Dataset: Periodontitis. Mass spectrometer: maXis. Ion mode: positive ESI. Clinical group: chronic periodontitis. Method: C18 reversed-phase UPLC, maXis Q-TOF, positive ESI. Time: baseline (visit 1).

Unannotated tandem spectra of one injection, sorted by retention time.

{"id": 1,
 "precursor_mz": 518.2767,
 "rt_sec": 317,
 "data": {"518.2748": 1000,"515.7640": 85,"515.2667": 93,"504.4980": 87,"499.0003": 85,"484.7949": 108,"439.5048": 93,"438.1982": 138,"437.1970": 229,"344.6797": 87}}

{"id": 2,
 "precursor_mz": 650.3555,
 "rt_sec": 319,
 "data": {"650.3512": 1000,"648.3574": 141,"647.8279": 65,"647.3467": 64,"624.5153": 86,"585.3085": 119,"578.7676": 69,"578.0471": 77,"546.7959": 78,"528.3076": 78}}

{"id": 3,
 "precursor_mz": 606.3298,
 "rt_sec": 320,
 "data": {"606.3280": 1000,"604.3207": 42,"603.3178": 80,"548.7856": 39,"548.2620": 41,"526.2529": 48,"510.7934": 35,"409.1731": 41,"299.1514": 35,"144.0781": 30}}

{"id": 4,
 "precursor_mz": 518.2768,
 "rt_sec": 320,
 "data": {"518.2775": 1000,"516.2709": 70,"515.7731": 134,"515.2671": 98,"485.8684": 50,"461.5626": 55,"456.8123": 55,"455.1592": 52,"438.1980": 175,"437.1951": 70}}

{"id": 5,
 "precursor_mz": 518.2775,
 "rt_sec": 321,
 "data": {"518.2775": 1000,"516.7752": 49,"516.2711": 51,"515.7681": 76,"515.2679": 111,"463.7528": 42,"438.2014": 116,"437.1931": 184,"303.1204": 42,"105.0706": 48}}

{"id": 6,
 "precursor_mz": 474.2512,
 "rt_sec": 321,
 "data": {"474.2505": 1000,"471.7420": 82,"471.2460": 68,"420.1979": 37,"418.1622": 39,"416.2855": 36,"412.8742": 44,"394.8517": 37,"380.8989": 36,"213.0429": 35}}

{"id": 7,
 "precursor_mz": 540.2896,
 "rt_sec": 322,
 "data": {"540.2917": 1000,"507.5066": 170,"498.4922": 106,"480.5143": 128,"480.4831": 102,"464.8763": 106,"428.8500": 95,"392.8338": 81,"369.8987": 88,"277.0894": 83}}

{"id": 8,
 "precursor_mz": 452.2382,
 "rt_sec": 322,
 "data": {"452.2391": 1000,"449.7286": 96,"449.2374": 52,"447.8491": 38,"445.3695": 38,"437.8667": 44,"432.8630": 59,"414.8611": 50,"396.8530": 37,"359.2443": 42}}

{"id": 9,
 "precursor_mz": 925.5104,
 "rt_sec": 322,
 "data": {"925.5173": 1000,"922.9997": 119,"922.0164": 380,"902.6663": 84,"790.0117": 45,"182.8716": 68}}

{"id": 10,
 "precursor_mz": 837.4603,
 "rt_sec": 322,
 "data": {"837.4610": 1000,"834.9688": 35,"833.4022": 40,"740.3116": 40,"620.8400": 44}}

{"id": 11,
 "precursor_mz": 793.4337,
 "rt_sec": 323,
 "data": {"793.4325": 1000,"684.8159": 49,"491.2925": 44,"392.8676": 42,"291.1152": 37}}

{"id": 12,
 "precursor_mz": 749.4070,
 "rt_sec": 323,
 "data": {"749.4064": 1000,"696.8113": 32,"620.8370": 20,"572.1050": 36,"551.8718": 33,"525.8102": 31,"515.2931": 30,"500.2697": 31}}

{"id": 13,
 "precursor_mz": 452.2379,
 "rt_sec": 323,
 "data": {"452.2373": 1000,"449.2365": 358,"432.8720": 216,"414.8572": 371,"408.1656": 235,"370.8284": 213,"369.8678": 258,"347.0466": 245,"336.8932": 219,"281.8932": 223}}

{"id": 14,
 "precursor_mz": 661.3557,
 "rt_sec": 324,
 "data": {"661.3544": 1000,"638.8001": 74,"633.2231": 68,"587.2255": 69,"584.8272": 96,"553.6442": 69,"546.1223": 69,"539.1273": 73,"506.7878": 78,"312.8991": 69}}

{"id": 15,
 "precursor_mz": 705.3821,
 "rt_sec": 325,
 "data": {"705.3814": 1000,"669.0391": 52,"612.3305": 78,"596.7606": 55,"535.0164": 73,"437.1871": 101}}

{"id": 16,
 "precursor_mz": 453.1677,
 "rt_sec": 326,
 "data": {"453.1685": 1000,"434.8607": 43,"432.8556": 43,"414.8621": 73,"397.8443": 44,"394.8522": 49,"362.3079": 45,"360.8331": 68,"341.2342": 46,"119.0850": 105}}

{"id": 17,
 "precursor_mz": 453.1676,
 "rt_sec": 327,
 "data": {"453.1662": 1000,"432.8835": 28,"416.8672": 28,"414.8523": 31,"410.8141": 22,"390.3456": 23,"382.9628": 22,"334.0308": 24,"203.9608": 25,"137.0316": 23}}

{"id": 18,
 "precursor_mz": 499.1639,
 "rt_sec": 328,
 "data": {"499.1652": 1000,"453.1590": 154,"437.1880": 129,"251.0699": 85,"247.0660": 79,"185.0097": 118,"170.9935": 78,"143.0022": 75,"124.9895": 239,"98.9759": 102}}

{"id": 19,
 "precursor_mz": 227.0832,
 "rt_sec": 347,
 "data": {"184.9687": 1000,"169.0486": 260,"168.9553": 185,"166.9561": 267,"164.9266": 293,"160.0488": 319,"156.9746": 452,"138.9641": 309,"135.0799": 371,"107.0844": 230}}

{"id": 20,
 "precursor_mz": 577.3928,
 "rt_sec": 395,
 "data": {"577.3906": 1000,"561.7726": 89,"532.1972": 78,"531.1974": 130,"523.7733": 73,"476.1417": 78,"461.8311": 79,"339.0902": 73,"292.9694": 70,"274.9512": 69}}

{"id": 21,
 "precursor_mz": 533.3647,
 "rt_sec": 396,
 "data": {"533.3644": 1000,"492.2495": 69,"472.8235": 72,"467.9584": 68,"456.7977": 68,"451.3608": 83,"435.4861": 77,"394.4692": 73,"360.3781": 68,"160.0518": 76}}

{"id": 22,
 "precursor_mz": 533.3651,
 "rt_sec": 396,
 "data": {"533.3654": 1000,"507.8288": 64,"495.1303": 49,"482.8176": 49,"466.7550": 46,"463.3071": 49,"452.7946": 52,"435.8559": 47,"345.8324": 45,"262.9135": 66}}

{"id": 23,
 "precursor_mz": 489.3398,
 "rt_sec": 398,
 "data": {"489.3378": 1000,"447.8689": 170,"446.8606": 293,"428.8540": 336,"419.1762": 303,"401.1689": 127,"392.8323": 190,"374.8220": 135,"350.8766": 147,"314.8567": 166}}

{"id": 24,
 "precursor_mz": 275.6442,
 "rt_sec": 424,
 "data": {"257.9671": 205,"252.9623": 280,"248.9420": 102,"236.9453": 149,"235.9518": 203,"234.9508": 1000,"216.9410": 341,"198.9577": 133,"198.9302": 171,"162.9429": 109}}

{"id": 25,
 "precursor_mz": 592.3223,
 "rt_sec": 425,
 "data": {"592.3234": 1000,"590.3055": 92,"589.8185": 107,"589.3091": 74,"566.7946": 62,"517.7734": 58,"478.3135": 60,"408.8280": 58,"347.1645": 61,"243.1240": 77}}

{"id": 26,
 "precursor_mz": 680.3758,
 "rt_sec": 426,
 "data": {"680.3730": 1000,"678.3589": 76,"677.8760": 74,"677.3694": 47,"615.5015": 64,"592.4105": 71,"463.2417": 65,"243.1625": 49,"203.0975": 65,"124.0807": 60}}

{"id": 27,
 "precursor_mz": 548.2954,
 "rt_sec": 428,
 "data": {"548.2934": 1000,"545.2842": 100,"527.0735": 65,"419.1809": 69,"383.1993": 121,"375.2029": 63,"371.1632": 93,"331.1758": 72,"228.1272": 69,"105.0662": 68}}

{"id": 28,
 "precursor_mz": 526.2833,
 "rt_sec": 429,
 "data": {"526.2795": 1000,"523.7725": 140,"523.2692": 110,"506.8203": 229,"495.0990": 91,"492.8405": 129,"466.8235": 148,"428.8404": 107,"401.1622": 140,"105.0710": 90}}

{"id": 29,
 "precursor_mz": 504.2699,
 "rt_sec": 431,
 "data": {"504.2651": 1000,"501.2579": 143,"465.1512": 161,"453.2045": 115,"419.1732": 273,"401.1666": 159,"383.1591": 141,"371.1666": 128,"347.1646": 112,"287.1520": 139}}

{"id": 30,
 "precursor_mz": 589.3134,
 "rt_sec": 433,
 "data": {"589.3152": 1000,"543.4476": 410,"514.9449": 361,"491.9797": 361,"488.7958": 392,"473.8142": 392,"471.2378": 392,"462.3825": 374,"446.4311": 392,"281.8428": 361}}

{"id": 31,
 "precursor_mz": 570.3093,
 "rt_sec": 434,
 "data": {"570.3091": 1000,"568.2979": 40,"567.8020": 59,"567.2961": 42,"489.3015": 19,"442.8876": 15,"371.1610": 20,"331.1766": 17,"277.0988": 14,"105.0705": 38}}

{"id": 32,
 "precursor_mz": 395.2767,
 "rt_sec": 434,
 "data": {"395.2770": 1000,"387.1825": 82,"377.8961": 183,"374.3249": 70,"354.8798": 98,"340.3620": 69,"337.8739": 69,"336.2837": 94,"272.9237": 80,"230.9261": 86}}

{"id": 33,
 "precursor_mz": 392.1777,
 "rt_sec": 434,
 "data": {"387.1725": 883,"374.8907": 676,"369.1677": 1000,"368.8763": 793,"332.8498": 577,"212.9264": 640,"190.9530": 595,"172.9370": 766,"154.9343": 865,"136.9199": 595}}

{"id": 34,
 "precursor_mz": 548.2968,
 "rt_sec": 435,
 "data": {"548.2949": 1000,"546.7939": 32,"546.2922": 70,"545.7878": 65,"545.2930": 129,"502.2675": 27,"383.1532": 29,"238.8853": 25,"225.1242": 30,"105.0677": 48}}

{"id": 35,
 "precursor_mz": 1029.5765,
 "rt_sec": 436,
 "data": {"1029.5774": 1000,"1025.5996": 47}}

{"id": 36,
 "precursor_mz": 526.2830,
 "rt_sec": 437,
 "data": {"526.2812": 1000,"523.7744": 126,"523.2665": 113,"492.8324": 45,"414.8618": 34,"391.1964": 32,"351.1491": 39,"271.1527": 35,"136.9210": 39,"105.0681": 42}}

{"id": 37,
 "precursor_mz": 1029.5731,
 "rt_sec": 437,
 "data": {"1029.5714": 1000,"927.8849": 75,"853.1157": 62,"322.8650": 66}}

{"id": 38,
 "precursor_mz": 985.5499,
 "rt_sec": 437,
 "data": {"985.5467": 1000,"639.3691": 30}}

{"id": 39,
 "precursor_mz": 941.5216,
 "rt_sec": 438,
 "data": {"941.5238": 1000,"939.7966": 45,"806.4669": 60,"460.0848": 70,"120.0863": 72,"104.0522": 58}}

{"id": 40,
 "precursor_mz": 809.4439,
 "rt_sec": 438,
 "data": {"809.4443": 1000,"807.8285": 61,"706.4767": 61}}

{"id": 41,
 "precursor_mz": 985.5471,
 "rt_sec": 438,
 "data": {"985.5468": 1000,"943.9903": 52,"647.6615": 54,"433.2900": 56}}

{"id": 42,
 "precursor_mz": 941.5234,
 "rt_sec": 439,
 "data": {"941.5220": 1000,"757.3552": 38,"225.1267": 25}}

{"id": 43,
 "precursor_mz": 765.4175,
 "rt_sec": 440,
 "data": {"765.4173": 1000,"703.9326": 52,"666.1840": 64,"526.0934": 62,"490.7671": 52,"381.2223": 65,"259.1400": 54,"254.7760": 53,"221.1325": 55,"186.0887": 51}}

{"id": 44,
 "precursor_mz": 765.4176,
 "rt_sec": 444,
 "data": {"765.4208": 1000,"733.7043": 80,"681.1530": 101,"395.2675": 51,"157.0898": 67,"155.0677": 59,"141.0509": 83}}

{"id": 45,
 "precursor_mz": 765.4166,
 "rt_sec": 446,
 "data": {"765.4190": 1000,"736.3344": 18,"694.1737": 18,"691.7394": 19,"648.7401": 24,"560.3179": 22,"395.2765": 49,"244.1415": 19,"243.1356": 19,"182.9737": 20}}

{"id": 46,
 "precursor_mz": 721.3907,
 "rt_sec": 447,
 "data": {"721.3950": 1000,"347.1859": 83,"287.1482": 58,"274.1773": 84,"227.1238": 61}}

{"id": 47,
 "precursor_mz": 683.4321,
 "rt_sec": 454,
 "data": {"683.4340": 1000,"639.2844": 102,"626.7807": 52,"588.7900": 54,"412.8554": 73,"373.0118": 53,"156.0765": 78,"139.0759": 73}}

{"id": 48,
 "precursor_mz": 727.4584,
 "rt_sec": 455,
 "data": {"727.4600": 1000,"679.0352": 35,"669.1785": 40,"659.5267": 35,"569.8330": 35,"548.7223": 35,"546.7489": 40,"451.2298": 36,"449.8664": 37,"355.9231": 37}}

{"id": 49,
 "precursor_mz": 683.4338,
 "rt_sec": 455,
 "data": {"683.4338": 1000,"640.2742": 95,"639.2847": 103,"614.5114": 79,"596.7709": 77,"586.0781": 76,"463.2682": 73,"228.1302": 83}}

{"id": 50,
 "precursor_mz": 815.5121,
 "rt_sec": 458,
 "data": {"815.5104": 1000,"813.5685": 6,"813.4378": 6,"813.3301": 7,"812.5790": 7,"807.1653": 7,"741.1970": 9,"700.3917": 6,"605.6788": 9,"417.7421": 9}}

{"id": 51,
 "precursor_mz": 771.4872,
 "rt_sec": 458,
 "data": {"771.4852": 1000,"732.6889": 13,"685.3871": 14}}

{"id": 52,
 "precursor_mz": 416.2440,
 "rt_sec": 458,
 "data": {"416.2378": 1000,"394.2317": 250,"391.8490": 243,"367.8770": 222,"357.3423": 215,"328.8992": 215,"322.0861": 225,"320.8773": 310,"218.1051": 225,"184.0805": 222}}

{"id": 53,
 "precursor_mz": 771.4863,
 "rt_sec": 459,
 "data": {"771.4864": 1000,"685.3747": 6,"522.3129": 5,"318.1900": 5,"258.1128": 5,"227.1339": 5,"221.7889": 5,"200.0990": 6,"199.0904": 5}}

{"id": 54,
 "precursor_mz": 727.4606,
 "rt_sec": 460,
 "data": {"727.4594": 1000,"642.3546": 15,"641.3503": 20,"614.7189": 9,"550.9274": 9,"497.8147": 9,"463.2607": 9,"278.9322": 9,"271.1588": 10,"199.0988": 13}}

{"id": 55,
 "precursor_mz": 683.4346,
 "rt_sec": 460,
 "data": {"683.4341": 1000,"618.9625": 11,"601.3799": 12,"598.3264": 13,"597.3139": 13,"573.7985": 13,"548.7917": 14,"516.8055": 12,"243.1313": 11,"186.0853": 12}}

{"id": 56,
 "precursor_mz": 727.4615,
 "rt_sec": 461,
 "data": {"727.4622": 1000,"642.3564": 6,"641.3462": 11,"463.2567": 5,"214.1155": 6}}

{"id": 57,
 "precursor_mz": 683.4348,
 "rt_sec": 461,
 "data": {"683.4341": 1000,"629.1701": 9,"597.3301": 26,"548.8294": 10,"547.7537": 9,"488.7563": 9,"375.2027": 9,"315.1822": 11,"200.1029": 8,"111.0433": 8}}

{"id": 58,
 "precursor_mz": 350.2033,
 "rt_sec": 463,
 "data": {"350.2042": 1000,"340.2045": 95,"329.8883": 98,"328.1825": 131,"320.8834": 160,"290.8965": 104,"277.1016": 97,"274.3383": 91,"266.8960": 91,"233.0717": 137}}

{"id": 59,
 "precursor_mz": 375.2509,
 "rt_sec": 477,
 "data": {"375.2490": 1000,"356.8820": 43,"355.8839": 91,"354.8848": 102,"352.8955": 57,"336.8728": 93,"328.2113": 44,"318.8687": 58,"290.1561": 52,"272.8920": 46}}

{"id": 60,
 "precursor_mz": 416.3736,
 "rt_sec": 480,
 "data": {"416.3748": 464,"389.8498": 104,"370.8896": 124,"368.8758": 146,"366.8607": 128,"359.8837": 204,"358.2050": 99,"329.8876": 119,"298.2819": 292,"297.2802": 1000}}

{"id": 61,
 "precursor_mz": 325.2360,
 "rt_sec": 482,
 "data": {"325.2354": 1000,"323.2300": 50,"322.7267": 108,"304.1913": 29,"291.9001": 26,"286.1753": 54,"285.1718": 32,"267.1669": 31,"217.1300": 31,"131.0019": 41}}

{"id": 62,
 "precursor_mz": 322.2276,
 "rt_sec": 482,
 "data": {"322.2274": 1000,"303.1818": 117,"285.1733": 121,"279.1530": 41,"267.1633": 112,"223.0495": 100,"217.1276": 117,"149.0131": 36,"131.0007": 88,"112.0267": 82}}

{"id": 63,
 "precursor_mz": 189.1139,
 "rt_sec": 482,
 "data": {"180.1087": 86,"167.0222": 122,"149.0103": 517,"133.9826": 78,"131.9661": 82,"131.0011": 1000,"123.1185": 106,"112.9909": 82,"109.0977": 99,"98.9738": 121}}

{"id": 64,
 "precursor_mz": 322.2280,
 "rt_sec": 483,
 "data": {"322.2275": 1000,"304.1859": 50,"303.1843": 169,"285.1706": 125,"267.1646": 112,"223.0476": 106,"217.1263": 149,"149.0133": 48,"131.0009": 98,"112.0276": 40}}

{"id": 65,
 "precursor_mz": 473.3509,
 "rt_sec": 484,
 "data": {"473.3477": 132,"323.2277": 78,"322.7287": 338,"322.2266": 1000,"303.1838": 81,"285.1705": 56,"267.1617": 61,"223.0486": 59,"217.1260": 66,"131.0000": 59}}

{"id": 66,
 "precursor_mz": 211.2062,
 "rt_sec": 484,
 "data": {"211.2041": 238,"198.1183": 176,"189.1134": 231,"182.1028": 66,"180.1095": 209,"149.0122": 385,"142.9833": 68,"133.9780": 73,"131.0011": 1000,"109.0995": 131}}

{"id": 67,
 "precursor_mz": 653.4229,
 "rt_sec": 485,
 "data": {"653.4260": 1000,"617.0829": 52,"599.0877": 64,"598.1476": 84,"578.7698": 81,"440.9904": 94}}

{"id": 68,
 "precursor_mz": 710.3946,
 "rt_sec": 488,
 "data": {"710.3961": 1000,"708.4768": 67,"707.8657": 96,"672.7258": 62,"606.3655": 71,"485.2678": 67,"449.2512": 59,"429.5104": 67,"221.1352": 80,"115.0986": 59}}

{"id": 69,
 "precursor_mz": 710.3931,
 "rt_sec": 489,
 "data": {"710.3929": 1000,"708.4861": 41,"707.3762": 49,"545.3311": 43,"516.9592": 38,"429.2047": 45,"427.2186": 43,"419.2310": 40,"271.1490": 52,"227.1278": 43}}

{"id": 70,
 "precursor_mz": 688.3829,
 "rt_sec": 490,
 "data": {"688.3798": 1000,"685.3658": 136,"622.7194": 49,"594.3729": 55,"572.7843": 55,"544.7507": 53,"540.3132": 54,"331.2080": 54,"243.1239": 61,"170.0918": 55}}

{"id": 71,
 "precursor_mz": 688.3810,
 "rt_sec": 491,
 "data": {"688.3782": 1000,"686.3701": 49,"685.8767": 49,"685.3708": 66,"663.2645": 31,"636.8348": 37,"479.8062": 46,"375.1928": 29,"331.1694": 45,"259.1680": 32}}

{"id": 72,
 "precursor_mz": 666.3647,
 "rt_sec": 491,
 "data": {"666.3671": 1000,"664.3538": 88,"663.8640": 104,"663.4610": 73,"663.3514": 81,"628.7503": 88,"587.0839": 74,"415.2015": 66,"353.6901": 73,"105.0695": 104}}

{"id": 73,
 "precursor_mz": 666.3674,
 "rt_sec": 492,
 "data": {"666.3655": 1000,"664.4571": 31,"663.8527": 42,"663.3607": 44,"611.3202": 31,"428.2031": 39,"419.2243": 28,"214.1197": 26,"170.0902": 40,"105.0663": 27}}

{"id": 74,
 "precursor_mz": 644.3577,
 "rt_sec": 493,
 "data": {"644.3516": 1000,"641.8329": 65,"641.3639": 94,"613.7568": 69,"419.2191": 91,"409.8258": 65,"302.8943": 67,"199.1297": 67,"184.1022": 100,"108.0847": 62}}

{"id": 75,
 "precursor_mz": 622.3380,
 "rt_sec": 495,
 "data": {"622.3406": 1000,"619.8245": 117,"619.3281": 121,"428.8460": 58,"428.2137": 76,"397.7132": 83,"375.2037": 62,"309.1632": 70,"287.1525": 73,"155.0623": 62}}

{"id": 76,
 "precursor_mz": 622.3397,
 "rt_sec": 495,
 "data": {"622.3388": 1000,"620.3281": 38,"619.8318": 93,"619.3306": 57,"353.1844": 35,"331.1756": 50,"271.1504": 56,"243.1236": 43,"199.0945": 33,"105.0682": 33}}

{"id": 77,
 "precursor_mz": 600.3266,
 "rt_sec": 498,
 "data": {"600.3265": 1000,"598.8102": 68,"598.3157": 79,"597.8181": 159,"375.2011": 85,"331.1751": 156,"315.1786": 88,"262.1189": 74,"229.1044": 68,"105.0716": 122}}

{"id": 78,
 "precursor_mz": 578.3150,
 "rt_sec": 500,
 "data": {"578.3124": 1000,"576.3047": 43,"575.8104": 120,"575.3047": 75,"507.2934": 45,"361.6757": 47,"361.1714": 47,"271.1523": 75,"170.0963": 63,"105.0696": 143}}

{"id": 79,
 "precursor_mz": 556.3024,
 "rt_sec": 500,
 "data": {"556.3008": 1000,"554.2856": 70,"553.2800": 65,"523.8059": 55,"485.2931": 86,"482.7911": 55,"470.7940": 54,"465.2381": 57,"141.1097": 55,"105.0726": 75}}

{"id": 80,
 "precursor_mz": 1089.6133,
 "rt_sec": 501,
 "data": {"1089.6105": 1000,"783.4931": 91,"696.4502": 76,"583.3492": 79,"531.0264": 59,"484.2977": 115,"413.2482": 84,"399.2363": 65,"300.1733": 69,"272.1788": 126}}

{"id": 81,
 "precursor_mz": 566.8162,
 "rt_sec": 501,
 "data": {"566.8168": 1000,"557.8105": 33,"553.3214": 43,"552.8155": 66,"503.2823": 30,"502.7898": 31,"502.2878": 45,"496.2722": 39,"446.7372": 26,"130.0661": 57}}

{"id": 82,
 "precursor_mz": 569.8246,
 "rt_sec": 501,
 "data": {"569.8240": 513,"567.8198": 426,"567.3191": 832,"566.8167": 1000,"553.8270": 44,"552.8282": 45,"502.2754": 48,"446.7425": 35,"372.7058": 35,"346.7021": 46}}

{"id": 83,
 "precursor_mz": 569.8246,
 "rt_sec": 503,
 "data": {"569.8223": 1000,"568.3114": 95,"567.8162": 358,"567.3165": 713,"566.8148": 546,"559.8224": 38,"459.7797": 44,"458.8178": 43,"297.6735": 34,"130.0653": 76}}

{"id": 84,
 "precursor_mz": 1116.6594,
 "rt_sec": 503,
 "data": {"1116.6552": 1000,"1113.6798": 43,"1113.5247": 35,"567.8047": 24,"567.3215": 56,"566.7910": 34,"196.9524": 38}}

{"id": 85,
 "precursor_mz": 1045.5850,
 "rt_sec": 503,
 "data": {"1045.5852": 1000,"586.8004": 60}}

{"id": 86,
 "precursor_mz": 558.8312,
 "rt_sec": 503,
 "data": {"558.8251": 180,"557.3058": 403,"556.8023": 948,"556.3005": 1000,"545.3407": 93,"522.8176": 101,"422.8385": 92,"398.1863": 81,"159.0871": 115,"156.0763": 119}}

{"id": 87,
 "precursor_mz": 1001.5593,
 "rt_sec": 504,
 "data": {"1001.5585": 1000,"943.9929": 33,"887.9257": 41,"551.2859": 31,"243.1300": 40,"214.1220": 35,"200.1048": 49}}

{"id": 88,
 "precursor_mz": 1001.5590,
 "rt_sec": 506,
 "data": {"1001.5605": 1000,"822.6206": 59,"322.2760": 50,"306.7348": 59}}

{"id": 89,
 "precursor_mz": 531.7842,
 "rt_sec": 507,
 "data": {"529.9544": 911,"507.8087": 1000,"494.0071": 911,"490.7996": 926,"452.7058": 970,"438.4089": 866,"271.1266": 881,"262.9183": 911,"262.1210": 761,"177.8161": 851}}

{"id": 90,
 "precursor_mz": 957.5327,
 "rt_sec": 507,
 "data": {"957.5314": 1000,"896.2934": 32,"420.2241": 45}}

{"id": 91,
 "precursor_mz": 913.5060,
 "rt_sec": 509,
 "data": {"913.5092": 1000,"287.1466": 35,"214.1179": 57}}

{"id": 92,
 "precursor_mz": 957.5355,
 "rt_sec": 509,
 "data": {"957.5319": 1000,"834.9174": 75,"271.1490": 47,"186.0815": 49}}

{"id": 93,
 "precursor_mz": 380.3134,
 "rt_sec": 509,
 "data": {"380.3134": 1000,"351.3720": 88,"348.8719": 61,"342.2469": 76,"336.3092": 74,"330.3765": 70,"323.8519": 72,"300.8975": 77,"272.8812": 111,"214.9422": 87}}

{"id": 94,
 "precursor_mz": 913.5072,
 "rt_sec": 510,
 "data": {"913.5056": 1000,"214.1191": 58}}

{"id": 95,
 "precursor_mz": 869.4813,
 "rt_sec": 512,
 "data": {"869.4799": 1000,"435.2299": 38,"331.1706": 41,"228.8036": 36,"215.1201": 37,"215.0902": 39,"214.1181": 90,"171.0661": 38,"170.0911": 46,"155.0704": 53}}

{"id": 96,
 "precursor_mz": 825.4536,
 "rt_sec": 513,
 "data": {"825.4535": 1000,"731.1937": 78,"723.6633": 87,"510.7924": 80,"359.2623": 73,"287.1505": 54,"271.1523": 79,"230.1245": 92,"200.1055": 68,"155.0712": 84}}

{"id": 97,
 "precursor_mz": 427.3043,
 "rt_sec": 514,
 "data": {"427.3035": 425,"411.4419": 64,"402.8629": 59,"336.9011": 59,"322.3933": 60,"312.2954": 63,"311.2953": 1000,"264.8399": 72,"224.8976": 59,"149.1391": 58}}

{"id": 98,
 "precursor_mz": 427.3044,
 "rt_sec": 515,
 "data": {"427.3039": 704,"348.8622": 72,"346.8954": 61,"336.8923": 64,"327.8764": 77,"320.8833": 95,"312.3004": 142,"311.2947": 1000,"282.8885": 64,"239.9329": 83}}

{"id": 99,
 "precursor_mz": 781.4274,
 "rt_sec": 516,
 "data": {"781.4301": 1000,"710.6857": 65,"576.2076": 62,"477.1276": 65,"243.1223": 54,"230.1152": 62,"228.1263": 48,"215.0910": 51,"213.1123": 64,"200.1006": 49}}

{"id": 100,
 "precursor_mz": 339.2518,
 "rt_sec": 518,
 "data": {"339.2499": 1000,"337.2588": 53,"336.7459": 64,"327.1875": 60,"314.9193": 56,"306.9021": 75,"297.9006": 59,"278.9156": 63,"264.8815": 64,"248.9781": 54}}
